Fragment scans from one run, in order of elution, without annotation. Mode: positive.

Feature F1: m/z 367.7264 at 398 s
130.0473 = 55
147.0772 = 104
154.1226 = 1000
155.1257 = 88
169.1367 = 77
182.1177 = 598
183.1183 = 67
211.1428 = 49
227.1009 = 138
244.1273 = 278
267.2055 = 302
293.1823 = 44
295.2002 = 332
296.2063 = 68

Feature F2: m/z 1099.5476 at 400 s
230.1131 = 178
244.1265 = 65
337.2238 = 380
338.2235 = 73
359.1596 = 228
360.1603 = 65
365.2189 = 845
366.2180 = 188
440.2481 = 82
506.2276 = 91
594.3234 = 1000
595.3248 = 385
596.3309 = 86
660.3069 = 53

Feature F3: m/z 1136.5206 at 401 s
284.1254 = 233
397.2086 = 350
496.2789 = 227
610.3174 = 240
709.3864 = 260
710.3884 = 135
825.4338 = 515
826.4351 = 196
838.4338 = 125
923.4114 = 1000
924.4150 = 434
925.4193 = 130
1038.5452 = 264
1136.5232 = 932

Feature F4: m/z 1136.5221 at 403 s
284.1254 = 265
397.2075 = 440
496.2764 = 342
610.3212 = 334
625.3161 = 159
709.3865 = 233
825.4354 = 515
826.4352 = 263
923.4121 = 888
924.4166 = 438
925.4173 = 163
1038.5367 = 260
1039.5516 = 181
1136.5214 = 1000

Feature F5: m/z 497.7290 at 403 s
116.0694 = 1000
120.0792 = 154
133.0852 = 115
136.0763 = 402
185.0556 = 162
231.0577 = 129
233.1279 = 332
244.0933 = 166
248.0862 = 179
261.1251 = 116
262.0992 = 103
331.1249 = 131
359.1169 = 432
443.1543 = 110

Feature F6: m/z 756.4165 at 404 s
129.1003 = 206
133.0850 = 226
176.0370 = 1000
177.1117 = 245
201.1239 = 355
229.1173 = 342
247.0744 = 605
264.1007 = 403
284.1586 = 283
344.1820 = 759
375.1337 = 372
472.1494 = 316
490.1576 = 629
603.2454 = 234

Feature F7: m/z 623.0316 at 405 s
177.1108 = 57
289.9426 = 53
331.9540 = 93
351.9600 = 68
393.9691 = 173
413.9765 = 125
415.9726 = 151
455.9860 = 173
475.9944 = 167
477.9897 = 302
540.0059 = 892
541.0094 = 114
558.0174 = 281
623.0319 = 1000

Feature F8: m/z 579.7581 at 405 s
101.0592 = 90
129.0893 = 129
133.0861 = 374
141.1019 = 87
147.1010 = 99
169.0989 = 180
177.1118 = 278
186.1234 = 1000
187.1243 = 120
191.1270 = 139
199.0939 = 105
214.1195 = 172
221.1391 = 88
284.1233 = 90

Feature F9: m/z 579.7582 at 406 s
102.0696 = 95
129.0899 = 127
133.0860 = 685
141.1010 = 186
169.0967 = 115
177.1123 = 325
186.1231 = 1000
187.1219 = 125
191.1262 = 118
208.1034 = 100
214.1181 = 220
221.1399 = 104
284.1237 = 106
397.1985 = 98

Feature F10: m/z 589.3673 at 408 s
102.0697 = 156
131.0879 = 151
133.0855 = 1000
146.0934 = 136
147.1004 = 217
173.1140 = 109
175.0943 = 141
177.1112 = 695
191.1273 = 296
197.1286 = 111
199.0938 = 185
221.1388 = 151
283.1757 = 150
567.3320 = 106

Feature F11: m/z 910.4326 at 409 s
133.0854 = 21
177.1110 = 15
183.1471 = 12
229.1568 = 29
284.1253 = 14
383.2311 = 17
384.2285 = 12
405.2061 = 20
406.2153 = 20
649.3351 = 37
650.3615 = 13
797.3499 = 108
798.3469 = 41
910.4329 = 1000

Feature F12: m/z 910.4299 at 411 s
133.0845 = 25
173.1188 = 19
177.1109 = 20
213.0864 = 23
229.1545 = 85
230.1176 = 32
244.1297 = 19
245.1122 = 29
405.2112 = 35
649.3350 = 29
797.3451 = 83
798.3491 = 42
799.3530 = 30
910.4298 = 1000

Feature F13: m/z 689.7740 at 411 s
129.0901 = 239
133.0856 = 1000
134.0925 = 122
147.1015 = 242
153.1018 = 107
158.0917 = 132
173.1144 = 173
175.0965 = 119
175.1129 = 150
177.1118 = 902
191.1265 = 248
199.0938 = 131
221.1372 = 172
229.1543 = 136

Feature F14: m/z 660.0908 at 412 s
131.0880 = 62
133.0858 = 482
147.0997 = 84
158.0911 = 57
173.1137 = 83
177.1122 = 338
178.1178 = 48
180.1057 = 62
191.1270 = 94
221.1369 = 76
235.1498 = 60
245.1136 = 1000
246.1197 = 130
267.1337 = 302

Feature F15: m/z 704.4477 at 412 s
102.0669 = 85
124.0812 = 89
133.0864 = 1000
146.0949 = 98
147.1014 = 259
173.1013 = 84
173.1159 = 104
177.1118 = 597
191.1284 = 250
221.1367 = 235
229.1553 = 126
235.1541 = 149
245.1140 = 122
297.1870 = 82

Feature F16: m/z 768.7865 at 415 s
133.0847 = 1000
147.1051 = 294
175.1134 = 221
176.0381 = 265
177.1113 = 810
229.1506 = 293
230.1132 = 224
233.0564 = 476
235.1531 = 232
244.1304 = 731
300.1346 = 266
318.1499 = 771
346.1437 = 745
459.2244 = 328

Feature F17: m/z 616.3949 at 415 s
102.0670 = 155
109.0744 = 193
129.0888 = 149
131.0702 = 142
131.0882 = 154
133.0853 = 1000
146.0940 = 179
147.1003 = 372
173.1143 = 163
177.1124 = 716
191.1273 = 341
199.0939 = 157
221.1371 = 173
235.1542 = 152

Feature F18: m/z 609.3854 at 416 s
129.0908 = 158
133.0855 = 887
147.1017 = 327
153.0991 = 170
177.1114 = 754
186.1230 = 152
191.1257 = 297
202.1173 = 188
205.1432 = 142
221.1376 = 195
227.0793 = 181
280.1435 = 1000
281.1413 = 159
308.1363 = 253

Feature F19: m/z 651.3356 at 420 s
133.0857 = 272
147.1023 = 84
167.0848 = 91
177.1122 = 131
184.1048 = 69
191.1273 = 77
195.0757 = 86
212.1008 = 386
213.1057 = 67
229.1543 = 1000
230.1561 = 79
244.1289 = 294
309.1441 = 131
440.2495 = 176

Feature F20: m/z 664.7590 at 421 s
101.0591 = 190
129.0905 = 276
131.0876 = 170
133.0864 = 997
147.1013 = 312
173.1166 = 192
175.0974 = 150
177.1116 = 1000
187.1160 = 156
191.1266 = 313
195.1139 = 144
199.0924 = 135
209.1282 = 178
221.1396 = 209

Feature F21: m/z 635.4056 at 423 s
101.0589 = 75
124.0828 = 91
129.0925 = 102
133.0857 = 1000
147.1004 = 174
173.1147 = 110
177.1115 = 533
180.1038 = 81
187.1102 = 77
191.1268 = 302
205.1429 = 87
221.1394 = 102
235.1506 = 81
567.3331 = 74

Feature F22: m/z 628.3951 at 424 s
129.0900 = 240
131.0871 = 222
133.0848 = 1000
147.1002 = 406
152.0567 = 281
173.0972 = 204
177.1122 = 763
183.1491 = 222
191.1271 = 391
199.0946 = 208
211.1456 = 228
235.1517 = 202
360.1923 = 199
478.1001 = 188

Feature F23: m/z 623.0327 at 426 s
133.0871 = 91
289.9449 = 73
331.9531 = 103
351.9593 = 121
393.9701 = 228
413.9774 = 189
415.9746 = 136
455.9869 = 212
475.9948 = 239
477.9905 = 401
540.0060 = 1000
541.0082 = 126
558.0166 = 341
623.0311 = 966

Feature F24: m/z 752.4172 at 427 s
129.1012 = 345
133.0854 = 789
177.1119 = 801
200.1040 = 329
201.1223 = 621
213.0680 = 322
229.1158 = 287
231.0807 = 846
244.0936 = 425
248.1042 = 520
315.1279 = 337
359.1336 = 382
456.1518 = 385
474.1654 = 1000

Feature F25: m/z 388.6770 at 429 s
136.0744 = 521
137.0802 = 62
141.0659 = 59
159.0771 = 246
185.0939 = 53
187.0706 = 77
197.1285 = 553
198.1323 = 53
203.1018 = 1000
204.1046 = 98
225.1208 = 116
294.1440 = 78
340.1481 = 97
366.1655 = 57

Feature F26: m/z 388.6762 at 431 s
129.0648 = 69
136.0750 = 711
141.0642 = 64
159.0773 = 249
185.0923 = 83
187.0707 = 107
197.1286 = 930
198.1322 = 99
203.1028 = 1000
204.1041 = 64
225.1247 = 311
294.1415 = 57
340.1502 = 88
366.1725 = 56

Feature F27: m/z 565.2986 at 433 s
133.0872 = 338
147.0999 = 82
175.0885 = 76
177.1117 = 153
191.1276 = 75
193.0972 = 800
213.0860 = 108
221.0911 = 291
226.1165 = 363
230.1130 = 1000
243.1366 = 74
339.2021 = 127
446.2025 = 223
468.2441 = 302

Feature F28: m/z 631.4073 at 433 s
97.0297 = 123
131.0868 = 129
133.0860 = 1000
134.0916 = 183
147.1028 = 196
152.0565 = 178
161.1192 = 145
177.1124 = 668
191.1251 = 347
192.1248 = 129
205.1449 = 130
221.1363 = 153
235.1547 = 191
478.0975 = 158

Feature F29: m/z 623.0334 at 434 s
291.9402 = 71
331.9516 = 96
351.9600 = 97
393.9698 = 215
413.9767 = 189
415.9711 = 157
455.9867 = 209
457.9810 = 67
475.9930 = 226
477.9877 = 395
540.0054 = 1000
541.0092 = 129
558.0164 = 355
623.0314 = 913

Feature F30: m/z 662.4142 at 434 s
129.0895 = 112
133.0869 = 1000
147.1018 = 318
173.1191 = 263
177.1122 = 608
189.1152 = 97
191.1262 = 329
199.0946 = 121
203.1026 = 185
205.1416 = 148
221.1397 = 148
229.1586 = 110
235.1535 = 167
421.2402 = 116

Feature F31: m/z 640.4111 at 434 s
129.0903 = 143
133.0851 = 1000
147.1036 = 354
177.1122 = 557
182.1170 = 154
191.1290 = 266
215.1357 = 135
229.1579 = 207
235.1526 = 141
263.1373 = 130
281.1825 = 173
283.1757 = 143
360.1907 = 882
361.1963 = 270

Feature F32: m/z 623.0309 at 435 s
133.0854 = 60
331.9531 = 120
351.9586 = 88
353.9521 = 57
393.9697 = 206
413.9768 = 141
415.9716 = 148
455.9873 = 198
475.9930 = 215
477.9877 = 365
540.0055 = 1000
541.0090 = 105
558.0148 = 313
623.0317 = 981

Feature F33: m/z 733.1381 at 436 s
129.0904 = 161
133.0853 = 1000
146.0963 = 102
147.1004 = 264
177.1106 = 488
191.1279 = 250
216.1349 = 96
221.1362 = 103
229.1532 = 163
235.1525 = 174
245.1303 = 146
341.1841 = 142
360.1870 = 168
472.2455 = 120

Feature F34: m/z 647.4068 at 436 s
103.0773 = 179
129.0937 = 219
131.0880 = 242
133.0873 = 1000
147.1005 = 346
165.0989 = 189
173.1160 = 298
177.1124 = 700
191.1285 = 600
221.1370 = 167
229.1552 = 303
235.1518 = 196
244.1319 = 158
257.1330 = 161

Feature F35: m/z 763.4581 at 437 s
129.0913 = 305
133.0850 = 731
147.1029 = 335
173.1201 = 229
177.1137 = 596
191.1274 = 256
221.1361 = 183
229.1529 = 284
245.1121 = 210
302.1541 = 647
330.1457 = 1000
443.2291 = 336
452.2451 = 235
453.1852 = 228

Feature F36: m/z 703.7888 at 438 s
129.0908 = 189
133.0852 = 1000
147.0999 = 552
173.1144 = 203
177.1120 = 926
191.1280 = 294
193.0961 = 204
205.1390 = 221
221.1382 = 179
226.1204 = 282
235.1526 = 295
244.1305 = 276
261.1241 = 263
486.2546 = 219

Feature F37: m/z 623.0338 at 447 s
269.9316 = 50
331.9508 = 135
351.9568 = 72
393.9673 = 225
413.9746 = 135
415.9691 = 136
455.9837 = 184
457.9788 = 55
475.9899 = 216
477.9878 = 377
540.0031 = 1000
541.0040 = 97
558.0135 = 330
623.0294 = 880

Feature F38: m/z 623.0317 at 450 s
289.9434 = 71
331.9528 = 85
351.9583 = 64
393.9709 = 188
413.9754 = 127
415.9719 = 146
455.9843 = 186
457.9823 = 80
475.9943 = 211
477.9870 = 312
540.0058 = 1000
541.0051 = 103
558.0165 = 327
623.0321 = 933

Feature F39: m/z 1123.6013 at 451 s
227.1011 = 192
295.1648 = 489
344.1807 = 496
345.1849 = 156
392.2154 = 330
472.2366 = 179
511.2905 = 329
539.2849 = 1000
540.2934 = 219
583.3277 = 455
584.3235 = 204
652.3663 = 657
653.3733 = 288
780.4331 = 306

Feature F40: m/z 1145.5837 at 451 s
120.0764 = 46
197.1273 = 54
229.1568 = 78
245.1167 = 66
285.1249 = 55
455.2555 = 77
472.2358 = 46
539.3007 = 50
544.2484 = 66
560.2712 = 59
583.3245 = 47
682.2332 = 53
928.4764 = 46
1145.5884 = 1000

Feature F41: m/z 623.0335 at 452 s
289.9417 = 64
331.9554 = 117
351.9596 = 66
393.9711 = 216
413.9772 = 110
415.9731 = 123
455.9860 = 184
457.9786 = 68
475.9922 = 229
477.9886 = 345
540.0057 = 1000
541.0074 = 91
558.0176 = 275
623.0339 = 982

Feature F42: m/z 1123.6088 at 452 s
295.1667 = 603
344.1845 = 549
392.2202 = 492
472.2404 = 301
473.2573 = 141
511.2894 = 210
512.2900 = 172
539.2879 = 1000
540.2881 = 404
583.3254 = 562
652.3775 = 686
653.3596 = 153
653.3960 = 162
780.4382 = 176

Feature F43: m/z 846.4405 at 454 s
119.0867 = 789
120.0880 = 71
129.0538 = 65
135.0812 = 378
136.0835 = 48
147.0653 = 56
281.1393 = 312
282.1427 = 62
415.2131 = 660
416.2181 = 161
417.2208 = 32
437.1950 = 1000

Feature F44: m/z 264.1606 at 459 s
120.0809 = 1000
121.0820 = 100
131.0512 = 40
149.0630 = 31
165.0953 = 33
166.0856 = 109

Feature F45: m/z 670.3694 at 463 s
170.1109 = 137
212.0972 = 146
217.1343 = 152
229.1475 = 165
245.1215 = 273
280.1665 = 141
295.1608 = 1000
296.1696 = 210
314.1834 = 150
376.2141 = 360
392.2039 = 206
392.2311 = 188
473.2706 = 808
474.2672 = 229

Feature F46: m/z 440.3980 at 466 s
102.0879 = 201
125.0724 = 50
138.1112 = 47
188.1360 = 97
283.2543 = 489
284.2687 = 194
291.0950 = 45
300.2839 = 227
340.1985 = 67
340.2471 = 56
340.3149 = 1000
341.1617 = 45
341.3265 = 107
438.1790 = 76

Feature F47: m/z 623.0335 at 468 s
331.9651 = 142
351.9598 = 77
393.9844 = 220
413.9876 = 148
415.9916 = 129
456.0039 = 172
475.9478 = 67
476.0144 = 218
478.0052 = 368
539.9620 = 293
540.0233 = 1000
541.0252 = 154
557.9590 = 84
558.0334 = 355

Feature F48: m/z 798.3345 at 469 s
131.0701 = 77
155.0858 = 72
183.1423 = 81
191.1260 = 76
215.1334 = 90
229.1083 = 86
229.1618 = 79
230.1143 = 117
245.1123 = 71
459.1806 = 463
460.1830 = 92
510.2258 = 75
574.2186 = 221
798.3332 = 1000

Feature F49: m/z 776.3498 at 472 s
136.0759 = 145
159.0754 = 150
177.1154 = 61
197.1286 = 135
203.1013 = 1000
204.1049 = 117
225.1254 = 237
340.1458 = 138
366.1687 = 86
383.1887 = 243
411.1873 = 730
412.1869 = 172
546.2460 = 78
574.2410 = 90

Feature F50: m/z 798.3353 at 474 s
229.1499 = 43
372.1667 = 36
381.1351 = 62
459.1906 = 283
460.1913 = 102
487.1710 = 37
528.2086 = 43
539.1768 = 38
556.2116 = 85
574.2219 = 222
575.2118 = 64
711.3093 = 50
780.3267 = 43
798.3310 = 1000

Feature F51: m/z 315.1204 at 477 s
105.0314 = 336
106.0384 = 48
149.0576 = 1000
150.0605 = 161

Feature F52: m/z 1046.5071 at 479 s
231.1442 = 716
245.1045 = 716
245.1650 = 951
267.1260 = 775
314.1516 = 735
342.1212 = 834
544.0792 = 784
557.2264 = 726
597.1917 = 726
665.1839 = 961
704.3336 = 745
864.1547 = 794
900.9733 = 1000
918.4980 = 765

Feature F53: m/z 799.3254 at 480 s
372.1021 = 149
388.1377 = 149
459.1806 = 689
460.1441 = 146
528.1705 = 206
528.2032 = 282
557.1821 = 357
574.1259 = 161
574.1807 = 332
575.1376 = 156
575.2014 = 203
711.2780 = 224
780.3059 = 189
799.3246 = 1000

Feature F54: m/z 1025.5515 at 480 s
245.1113 = 523
295.1679 = 558
295.2104 = 188
355.1497 = 167
373.1669 = 271
392.2114 = 506
511.2896 = 331
539.2800 = 1000
540.2870 = 201
583.3171 = 491
584.3314 = 288
652.3591 = 417
653.3629 = 264
780.4189 = 205

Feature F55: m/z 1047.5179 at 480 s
209.0933 = 579
226.1111 = 624
229.1489 = 1000
245.1165 = 947
326.1598 = 729
356.1493 = 624
473.2860 = 662
526.2586 = 617
530.2370 = 654
539.2812 = 692
556.3158 = 819
563.1796 = 609
653.3569 = 759
900.3929 = 662

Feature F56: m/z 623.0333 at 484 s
331.9500 = 127
351.9537 = 65
393.9677 = 231
413.9714 = 133
415.9680 = 136
455.9812 = 187
457.9783 = 62
475.9899 = 178
477.9858 = 344
478.9830 = 53
540.0015 = 949
541.0076 = 113
558.0135 = 305
623.0281 = 1000

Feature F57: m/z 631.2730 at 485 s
147.0761 = 97
183.0926 = 90
184.0761 = 132
188.0732 = 59
217.1095 = 48
229.0965 = 1000
229.1550 = 54
230.0971 = 81
231.0983 = 54
241.0818 = 81
258.1080 = 142
276.1159 = 71
328.1730 = 53
356.1569 = 59

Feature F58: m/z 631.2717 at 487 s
101.0725 = 47
120.0781 = 45
147.0796 = 49
183.0900 = 113
184.0750 = 162
229.0964 = 1000
230.1005 = 157
241.0839 = 81
257.0931 = 47
258.1105 = 133
276.1206 = 70
283.1436 = 96
328.1646 = 51
356.1609 = 57

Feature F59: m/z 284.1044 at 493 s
109.0650 = 43
140.0530 = 57
146.0716 = 40
149.1287 = 47
167.0607 = 139
185.0715 = 1000
186.0760 = 93
187.0757 = 39
195.0505 = 48
196.0599 = 36
213.0672 = 184
238.0973 = 145
252.9493 = 49
257.0960 = 45

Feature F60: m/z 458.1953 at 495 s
96.0820 = 47
154.0490 = 119
168.1175 = 49
176.1080 = 75
183.1501 = 50
202.0548 = 105
213.0677 = 53
226.0496 = 52
229.1535 = 1000
230.1521 = 107
231.1635 = 61
245.0556 = 53
257.1699 = 49
287.0874 = 66

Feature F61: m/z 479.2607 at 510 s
115.1523 = 57
116.0511 = 67
142.0495 = 74
143.1227 = 64
189.0685 = 56
191.1092 = 86
214.0477 = 54
216.1248 = 64
229.1324 = 89
419.2369 = 62
432.1997 = 78
434.2051 = 57
477.2684 = 117
479.2633 = 1000

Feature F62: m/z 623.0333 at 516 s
331.9525 = 104
351.9594 = 81
373.9644 = 56
393.9697 = 247
413.9769 = 140
415.9727 = 140
455.9878 = 198
457.9806 = 70
475.9923 = 250
477.9893 = 381
540.0067 = 1000
541.0078 = 111
558.0167 = 351
623.0312 = 930

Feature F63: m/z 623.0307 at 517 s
269.9374 = 64
289.9442 = 67
331.9545 = 120
393.9702 = 232
413.9774 = 161
415.9749 = 129
455.9890 = 171
475.9927 = 226
477.9893 = 377
540.0067 = 1000
541.0104 = 122
558.0153 = 314
559.0192 = 51
623.0314 = 837

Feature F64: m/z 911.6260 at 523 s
218.0686 = 63
224.0549 = 60
229.1570 = 57
230.1191 = 72
261.1574 = 87
280.0667 = 49
320.1587 = 59
326.2091 = 50
339.1505 = 49
342.1783 = 81
494.2624 = 59
908.4246 = 55
909.4760 = 68
911.6258 = 1000

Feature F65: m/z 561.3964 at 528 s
130.0601 = 69
195.1090 = 51
195.1438 = 49
197.1317 = 58
229.1581 = 54
245.1228 = 77
281.2972 = 94
282.2758 = 147
327.1327 = 53
338.1503 = 50
367.2236 = 68
377.2532 = 49
559.5224 = 75
561.4011 = 1000

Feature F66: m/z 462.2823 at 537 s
109.1000 = 220
129.1054 = 186
181.1208 = 390
185.0836 = 238
186.0830 = 224
208.1309 = 778
226.1454 = 302
226.1723 = 184
251.1526 = 211
290.1366 = 347
350.1591 = 494
402.2567 = 542
420.2003 = 261
462.2813 = 1000

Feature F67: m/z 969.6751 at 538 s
118.0922 = 29
140.0720 = 30
175.1649 = 30
186.1297 = 30
231.1008 = 33
255.0704 = 34
310.1248 = 30
454.1854 = 30
486.3097 = 29
628.2981 = 37
969.6744 = 1000

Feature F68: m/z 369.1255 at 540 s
165.0696 = 206
166.0769 = 530
179.0845 = 56
181.1034 = 139
182.1135 = 47
196.0894 = 79
241.0992 = 42
243.0581 = 88
256.1251 = 101
261.0664 = 363
262.0666 = 66
279.0778 = 188
280.0809 = 41
369.1231 = 1000

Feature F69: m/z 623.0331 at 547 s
289.9425 = 70
331.9540 = 108
351.9587 = 112
393.9687 = 240
413.9766 = 146
415.9734 = 139
455.9880 = 220
457.9855 = 80
475.9919 = 233
477.9889 = 425
540.0060 = 1000
541.0115 = 107
558.0159 = 323
623.0320 = 987

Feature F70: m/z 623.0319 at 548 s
289.9427 = 67
331.9553 = 127
351.9605 = 83
393.9705 = 213
413.9759 = 151
415.9724 = 156
455.9874 = 185
457.9814 = 63
475.9940 = 234
477.9897 = 370
540.0071 = 1000
541.0098 = 111
558.0179 = 350
623.0341 = 871

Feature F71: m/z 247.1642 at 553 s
107.0630 = 94
119.0597 = 60
120.0826 = 83
124.0880 = 1000
125.0888 = 121
131.0666 = 63
135.0725 = 49
142.0445 = 49
148.0533 = 117
148.0895 = 158
191.1083 = 61
193.1229 = 55
206.1708 = 62
245.1130 = 53

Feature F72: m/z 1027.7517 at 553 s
117.0910 = 1000
217.1290 = 483
229.1613 = 531
238.9993 = 483
320.1249 = 627
387.0673 = 497
472.2284 = 490
572.2084 = 510
592.1730 = 676
675.2371 = 559
683.3983 = 483
827.3957 = 559
827.4240 = 655
828.4198 = 779

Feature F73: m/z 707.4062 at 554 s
116.9545 = 757
130.0583 = 644
164.9034 = 696
192.9981 = 644
211.1409 = 713
213.1233 = 852
244.1226 = 704
245.1323 = 940
259.0932 = 800
359.1123 = 983
408.2687 = 722
423.7826 = 861
704.3948 = 948
705.3401 = 1000

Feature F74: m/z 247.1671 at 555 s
100.0423 = 57
107.0621 = 60
124.0860 = 1000
125.0900 = 102
128.0621 = 43
135.9557 = 43
148.0845 = 342
149.0734 = 40
149.1062 = 46
157.0964 = 46
165.1133 = 235
189.1082 = 59
218.1482 = 40
245.0862 = 52

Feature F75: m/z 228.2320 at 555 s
115.0567 = 65
124.0870 = 67
146.0609 = 30
148.0874 = 126
183.0907 = 1000
184.1012 = 34
189.1078 = 35
228.2340 = 425

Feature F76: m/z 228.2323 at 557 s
142.0655 = 48
148.0874 = 141
181.0968 = 43
182.0980 = 41
183.0915 = 1000
184.0974 = 75
188.0694 = 37
214.1062 = 39
228.2326 = 297

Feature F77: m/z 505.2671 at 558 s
107.0864 = 52
123.1188 = 46
124.1134 = 201
136.0529 = 1000
137.0538 = 86
138.0471 = 168
146.0264 = 40
162.0672 = 82
164.0612 = 42
218.1304 = 42
294.1650 = 75
336.1788 = 69
503.3104 = 37
505.2668 = 75

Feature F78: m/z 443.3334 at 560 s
119.0443 = 27
185.0754 = 46
213.0661 = 80
223.1125 = 30
248.1161 = 34
264.1129 = 48
266.1349 = 104
282.1467 = 28
292.1051 = 59
310.1222 = 94
311.3010 = 33
441.2309 = 29
441.3109 = 27
443.3344 = 1000

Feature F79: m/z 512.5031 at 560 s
102.0944 = 85
120.0870 = 53
155.0938 = 65
221.1137 = 71
228.2291 = 116
250.1149 = 72
256.2637 = 975
257.2643 = 197
267.1469 = 52
274.2764 = 58
283.2652 = 1000
284.2664 = 76
311.2990 = 108
512.5092 = 568

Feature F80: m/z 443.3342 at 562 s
103.1273 = 31
135.0451 = 29
136.1286 = 31
140.0725 = 30
174.0357 = 30
185.0663 = 43
213.0628 = 48
214.0664 = 31
264.1042 = 33
266.1234 = 138
310.1214 = 160
311.1134 = 44
441.3025 = 33
443.3340 = 1000

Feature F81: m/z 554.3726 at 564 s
115.0785 = 73
117.0933 = 88
223.0656 = 99
245.1162 = 124
266.1381 = 74
281.2966 = 76
304.1890 = 92
371.2498 = 93
389.2542 = 123
447.2847 = 82
505.3430 = 111
551.6323 = 104
552.3279 = 78
554.3768 = 1000

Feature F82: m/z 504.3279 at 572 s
190.1256 = 111
208.1366 = 116
218.1171 = 143
236.1273 = 338
237.1270 = 105
249.1077 = 150
254.1360 = 295
332.1800 = 173
390.1976 = 116
392.2047 = 294
444.3042 = 269
462.2755 = 149
502.3127 = 185
504.3317 = 1000

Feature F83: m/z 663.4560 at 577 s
363.1696 = 31
383.1426 = 97
384.1411 = 48
439.1998 = 371
440.2022 = 126
495.2631 = 1000
496.2656 = 286
497.2707 = 46
551.3239 = 493
552.3290 = 241
553.3325 = 53
607.3841 = 271
608.3882 = 113
663.4590 = 208

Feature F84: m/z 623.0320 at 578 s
289.9434 = 52
331.9542 = 103
351.9599 = 93
393.9718 = 184
413.9777 = 159
415.9751 = 104
455.9898 = 159
457.9807 = 56
475.9949 = 211
477.9899 = 342
540.0076 = 1000
541.0112 = 95
558.0181 = 311
623.0328 = 985

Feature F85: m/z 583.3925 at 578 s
175.1313 = 166
289.1849 = 107
307.2074 = 82
325.2057 = 108
335.1962 = 83
421.2522 = 289
447.2887 = 67
497.3493 = 120
505.3321 = 120
521.3982 = 123
558.0190 = 219
581.3331 = 74
581.4076 = 102
583.3924 = 1000

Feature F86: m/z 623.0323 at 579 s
289.9435 = 68
331.9535 = 106
351.9604 = 72
393.9704 = 230
413.9753 = 127
415.9741 = 129
455.9877 = 204
457.9825 = 74
475.9946 = 258
477.9893 = 404
540.0059 = 1000
541.0067 = 110
558.0162 = 348
623.0333 = 993

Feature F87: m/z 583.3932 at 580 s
117.0921 = 96
118.0953 = 57
175.1347 = 150
233.1759 = 117
274.1916 = 60
325.2022 = 60
389.2513 = 145
421.2582 = 264
427.2462 = 57
447.2882 = 160
505.3283 = 65
521.3940 = 135
558.0229 = 155
583.3927 = 1000

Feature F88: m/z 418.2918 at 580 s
102.0567 = 52
107.0517 = 53
133.0683 = 57
173.9938 = 57
206.0333 = 66
233.0964 = 53
260.1516 = 66
306.1684 = 162
336.2259 = 87
372.1919 = 55
376.1699 = 72
381.2864 = 127
382.2886 = 108
418.2908 = 1000

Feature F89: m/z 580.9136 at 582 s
117.0935 = 340
175.1319 = 549
176.1368 = 463
233.1740 = 739
255.1589 = 483
291.2130 = 357
307.1943 = 342
313.1963 = 345
331.2104 = 820
371.2386 = 500
389.2509 = 859
429.2796 = 387
447.2888 = 1000
505.3441 = 515

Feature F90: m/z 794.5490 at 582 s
132.1021 = 278
136.0617 = 46
439.2004 = 107
495.2658 = 691
496.2702 = 250
551.3268 = 1000
552.3313 = 365
553.3294 = 51
607.3907 = 823
608.3913 = 394
609.3934 = 73
663.4515 = 585
664.4539 = 256
665.4564 = 64

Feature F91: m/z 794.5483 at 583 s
132.1030 = 243
136.0610 = 58
439.2032 = 98
495.2661 = 633
496.2757 = 220
551.3275 = 1000
552.3301 = 394
553.3357 = 59
607.3906 = 888
608.3937 = 424
609.3978 = 157
663.4515 = 739
664.4536 = 266
665.4587 = 52

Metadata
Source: Staphylococcus aureus
Acquired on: maXis
Setting: anaerobic
Method: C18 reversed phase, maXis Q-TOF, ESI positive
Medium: BHI with XAD16
Treatment: monoculture
Strain: JE2
Material: culture XAD16 extract
Extract: methanol-water (4:1)
Project: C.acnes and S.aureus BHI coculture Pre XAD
